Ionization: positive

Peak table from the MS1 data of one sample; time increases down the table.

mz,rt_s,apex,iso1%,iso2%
170.034,23,1.5e4,-,-
487.034,23,1.5e4,-,-
471.063,23,1.1e4,-,-
154.060,23,7.1e3,-,-
198.020,23,5.2e3,-,-
503.008,23,5.1e3,-,-
509.020,23,4.8e3,-,-
641.105,23,4.1e3,-,-
138.055,23,3.8e3,-,-
524.994,23,3.5e3,-,-
289.989,23,2.7e3,-,-
116.071,23,1.6e4,-,-
298.055,23,1.4e4,-,-
369.253,23,5.7e3,-,-
308.093,23,5.6e3,-,-
563.022,23,3.1e3,-,-
803.156,23,3.1e3,-,-
352.065,23,2.7e3,-,-
186.108,23,1.3e4,-,-
304.164,23,4.6e3,-,-
249.993,23,4.5e3,-,-
414.975,23,3.9e3,-,-
851.273,23,3.7e3,-,-
274.093,23,3.5e3,-,-
330.065,23,3.1e3,-,-
299.087,24,2.0e4,-,-
247.044,24,1.7e4,-,-
363.190,24,1.4e4,-,-
315.060,24,1.2e4,-,-
176.127,24,8.5e3,11,-
374.207,24,5.8e3,-,-
443.194,24,4.3e3,-,-
337.041,24,4.1e3,-,-
174.040,24,3.3e3,-,-
361.182,24,3.2e3,-,-
320.113,24,3.0e3,-,-
234.908,24,2.8e3,-,-
135.032,24,2.7e3,-,-
112.050,24,2.6e3,-,-
192.160,24,8.2e3,-,-
172.134,24,6.8e3,-,-
353.095,24,4.2e3,29,-
413.031,24,4.1e3,-,-
207.989,24,3.5e3,-,-
405.213,24,2.7e3,-,-
327.072,24,2.6e3,-,-
134.118,24,1.6e4,-,-
192.032,24,6.3e3,-,-
407.242,24,6.0e3,-,-
145.050,25,1.9e4,-,-
316.998,25,1.4e4,-,-
193.931,25,8.0e3,-,-
223.965,25,4.3e3,-,-
131.930,25,4.1e3,-,-
301.017,25,3.1e3,-,-
136.932,25,1.8e4,-,-
161.981,25,5.8e3,-,-
172.957,25,5.1e3,-,-
270.955,25,2.5e3,-,-
218.983,26,8.9e3,-,-
218.151,26,5.2e3,-,-
130.526,26,7.3e3,-,-
204.997,26,5.8e3,-,-
249.046,26,5.8e3,24,15
283.034,26,3.7e3,-,-
233.915,26,2.9e3,-,-
112.007,26,2.7e3,-,-
266.892,27,3.3e3,-,-
229.152,27,2.8e3,-,-
139.532,27,8.3e3,-,-
179.991,27,3.6e3,-,-
261.911,27,2.6e3,-,-
195.969,28,2.1e4,-,-
307.914,28,2.5e3,-,-
218.154,28,5.2e3,-,-
236.995,28,4.0e3,-,-
232.013,29,3.6e3,-,-
263.928,30,2.9e3,-,-
123.040,30,6.1e3,-,-
255.945,30,4.7e3,-,-
218.151,30,4.6e3,-,-
325.926,30,3.0e3,-,-
156.042,30,2.8e3,-,-
257.979,31,4.4e3,-,-
290.946,31,3.1e3,-,-
232.927,31,3.0e3,-,-
146.028,31,7.4e3,-,-
255.003,31,4.7e3,-,-
162.008,31,3.9e3,-,-
88.952,31,2.0e4,-,-
141.002,31,1.7e4,-,-
198.941,31,1.4e4,-,-
77.039,31,1.3e4,-,-
194.155,31,1.2e4,-,-
88.023,31,1.0e4,-,-
100.113,31,8.2e3,-,-
151.037,31,7.5e3,-,-
199.188,31,4.8e3,-,-
291.964,31,3.0e3,-,-
110.009,32,1.4e4,-,-
